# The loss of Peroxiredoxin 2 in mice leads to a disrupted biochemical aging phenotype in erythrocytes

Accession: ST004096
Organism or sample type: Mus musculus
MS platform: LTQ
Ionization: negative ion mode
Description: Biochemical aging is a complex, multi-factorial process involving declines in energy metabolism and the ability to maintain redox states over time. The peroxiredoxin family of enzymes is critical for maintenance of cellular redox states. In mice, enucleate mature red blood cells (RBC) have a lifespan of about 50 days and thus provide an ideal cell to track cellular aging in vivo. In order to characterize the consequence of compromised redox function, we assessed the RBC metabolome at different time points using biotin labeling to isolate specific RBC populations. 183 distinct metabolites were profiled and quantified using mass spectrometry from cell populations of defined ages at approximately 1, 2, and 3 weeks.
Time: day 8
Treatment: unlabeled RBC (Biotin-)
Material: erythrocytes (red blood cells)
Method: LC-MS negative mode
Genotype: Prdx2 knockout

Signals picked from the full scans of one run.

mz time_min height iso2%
324.3 5.57 7.4e3 -
830.2 5.57 5.6e3 -
818.3 5.57 5.6e3 -
194.3 5.57 4.8e3 -
613.5 5.57 4.7e3 -
496.3 5.57 4.1e3 -
436.1 5.57 3.8e3 -
493.6 5.57 3.7e3 -
511.4 5.57 3.6e3 -
452.4 5.57 2.9e3 -
646.7 5.58 1.3e4 -
417.6 5.58 1.1e4 -
397.4 5.58 1.0e4 -
478.4 5.58 9.8e3 -
312.3 5.58 7.8e3 -
846.2 5.58 7.5e3 -
383.3 5.58 7.5e3 -
423.7 5.58 6.1e3 -
868.1 5.58 5.9e3 -
694.2 5.58 4.7e3 -
577.4 5.58 3.4e3 -
174.0 5.58 3.2e3 -
519.5 5.59 1.1e4 -
437.4 5.59 1.0e4 -
860.9 5.59 8.5e3 -
836.5 5.59 6.5e3 -
555.9 5.59 5.3e3 -
583.8 5.59 4.7e3 -
450.5 5.59 4.6e3 -
738.8 5.59 4.1e3 -
690.0 5.59 4.1e3 -
237.0 5.59 4.0e3 -
668.6 5.59 3.9e3 -
160.1 5.59 3.1e3 -
196.2 5.59 2.5e3 -
803.1 5.59 1.3e4 -
643.4 5.59 1.0e4 -
296.4 5.59 9.0e3 -
458.4 5.59 3.2e3 -
729.5 5.59 3.2e3 -
453.4 5.59 2.1e3 -
382.2 5.60 1.3e4 -
847.3 5.60 1.2e4 -
423.2 5.60 8.6e3 -
888.4 5.60 4.9e3 -
507.7 5.60 4.9e3 -
522.6 5.60 4.9e3 -
681.3 5.60 4.0e3 -
857.1 5.61 1.3e4 -
508.6 5.61 6.9e3 -
244.2 5.61 5.7e3 -
768.4 5.61 5.2e3 -
247.2 5.61 5.0e3 -
716.7 5.61 1.3e4 -
596.3 5.61 1.2e4 -
225.2 5.61 9.8e3 -
337.4 5.61 9.8e3 -
141.2 5.61 9.2e3 -
426.5 5.61 7.7e3 -
670.3 5.61 3.3e3 -
652.7 5.62 1.3e4 -
177.2 5.62 1.3e4 -
858.0 5.62 1.2e4 -
428.8 5.62 1.1e4 -
232.3 5.62 1.0e4 -
439.6 5.62 1.0e4 -
443.4 5.62 9.9e3 -
429.9 5.62 9.5e3 -
370.4 5.62 9.2e3 -
485.4 5.62 9.0e3 -
114.2 5.62 8.7e3 -
838.5 5.62 7.9e3 -
937.8 5.62 7.3e3 -
594.1 5.62 6.0e3 -
724.5 5.62 5.4e3 -
504.0 5.62 5.1e3 -
671.1 5.62 3.8e3 -
367.2 5.63 1.2e4 -
99.2 5.63 1.2e4 -
375.5 5.63 8.9e3 -
410.4 5.63 8.6e3 -
480.5 5.63 7.7e3 -
263.3 5.63 6.6e3 -
609.0 5.63 6.1e3 -
752.5 5.63 5.8e3 -
662.1 5.63 5.3e3 -
338.1 5.63 1.4e4 -
650.7 5.63 1.3e4 -
454.4 5.63 1.2e4 -
386.3 5.63 1.1e4 -
594.6 5.63 1.1e4 -
245.3 5.63 9.9e3 -
354.7 5.63 9.4e3 -
778.5 5.63 9.1e3 -
763.5 5.63 9.1e3 -
385.1 5.63 8.6e3 -
641.2 5.63 8.3e3 -
910.4 5.63 7.3e3 -
881.8 5.63 6.1e3 -
463.6 5.63 5.8e3 -
